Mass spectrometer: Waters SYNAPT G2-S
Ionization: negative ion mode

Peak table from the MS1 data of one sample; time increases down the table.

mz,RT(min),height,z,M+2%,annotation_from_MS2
315.069,1.79,3.4e3,-,-,
216.087,1.79,3.2e3,-,-,
141.019,1.79,2.8e3,-,-,
270.108,1.79,2.7e3,-,-,
359.051,1.79,1.7e3,-,-,
307.045,1.79,1.2e3,-,-,
124.016,1.79,9.3e2,-,-,
233.011,1.85,4.2e4,-,-,C8H9O6S-
232.975,1.85,3.6e4,1,-,
177.022,1.85,2.6e4,-,-,
245.113,1.85,5.0e3,-,-,
301.054,1.85,4.4e3,-,-,
329.083,1.85,3.5e3,1,-,
153.056,1.85,3.1e3,-,-,
161.045,1.85,2.4e3,-,-,
164.035,1.85,2.2e3,-,-,
249.061,1.85,1.6e3,-,-,
445.093,1.85,1.4e3,-,-,
117.056,1.85,1.3e3,-,-,
185.044,1.85,8.8e2,-,-,
206.996,1.93,3.0e5,-,-,C6H7O6S-
227.996,1.93,7.9e4,1,4,C8H6NO5S-
137.024,1.93,3.0e4,-,-,
249.006,1.93,1.2e4,-,-,
220.975,1.93,1.0e4,-,-,
278.068,1.93,9.2e3,-,-,
148.040,1.93,8.0e3,-,-,
145.062,1.93,6.4e3,-,-,
153.019,1.93,5.6e3,-,-,
131.035,1.93,3.1e3,-,-,
354.080,1.93,1.6e3,-,-,
129.020,1.93,1.1e3,-,-,
355.060,1.93,1.0e3,-,-,
391.120,1.93,9.8e2,-,-,
276.088,1.93,8.8e2,-,-,
204.980,1.98,1.1e5,-,-,
324.069,1.98,1.1e5,-,-,
303.069,1.98,9.3e4,-,-,
261.006,1.98,8.3e4,-,-,
246.990,1.98,6.5e4,-,-,
357.079,1.98,4.5e4,1,-,
125.024,1.98,3.3e4,-,-,
195.051,1.98,2.2e4,-,-,
167.035,1.98,1.8e4,-,-,
175.024,1.98,1.8e4,1,-,
113.024,1.98,1.7e4,1,-,
379.060,1.98,8.0e3,1,-,
193.035,1.98,5.6e3,-,-,
343.099,1.98,5.0e3,-,-,
162.056,1.98,3.1e3,-,-,
256.026,1.98,1.8e3,-,-,
233.102,1.98,1.6e3,-,-,
103.004,1.98,1.2e3,-,-,
275.112,1.98,9.3e2,-,-,
230.996,2.04,7.6e4,-,-,
194.045,2.04,4.9e4,-,-,
258.042,2.04,1.9e4,1,-,
150.056,2.04,1.9e4,-,-,
369.078,2.04,1.2e4,-,-,
151.040,2.04,1.1e4,-,-,
111.009,2.04,9.5e3,-,-,
417.171,2.04,8.4e3,1,-,
363.161,2.04,6.4e3,1,-,
227.103,2.04,6.3e3,-,-,
162.021,2.04,5.4e3,-,-,
179.034,2.04,5.2e3,-,-,
291.015,2.04,2.6e3,-,-,
187.060,2.04,2.5e3,-,-,
335.131,2.04,2.2e3,-,-,
292.083,2.04,2.0e3,-,-,
429.098,2.04,2.0e3,-,-,
173.009,2.04,1.9e3,-,-,
443.113,2.04,1.2e3,-,-,
188.986,2.12,5.3e5,-,-,C6H5O5S-
109.030,2.12,7.3e4,-,-,
303.015,2.12,5.5e4,-,-,
144.045,2.12,3.2e4,1,-,
121.030,2.12,3.1e4,-,-,
326.084,2.12,1.7e4,-,-,
338.084,2.12,9.7e3,-,-,
415.154,2.12,8.2e3,1,-,
137.061,2.12,7.9e3,-,-,
301.078,2.12,5.7e3,-,-,
157.050,2.12,5.2e3,-,-,
379.156,2.12,3.7e3,-,-,
299.074,2.12,3.2e3,-,-,
305.030,2.12,3.2e3,-,-,
162.023,2.12,2.1e3,-,-,
407.146,2.12,1.8e3,-,-,
415.118,2.12,1.2e3,-,-,
401.139,2.12,1.1e3,-,-,
301.127,2.12,9.3e2,-,-,
230.011,2.18,6.9e4,-,-,
247.026,2.18,4.5e4,-,-,
158.082,2.18,2.3e4,-,-,
199.097,2.18,1.8e4,-,-,
211.060,2.18,5.6e3,-,-,
252.086,2.18,5.1e3,-,-,
347.084,2.18,4.8e3,-,-,
303.141,2.18,3.2e3,-,-,
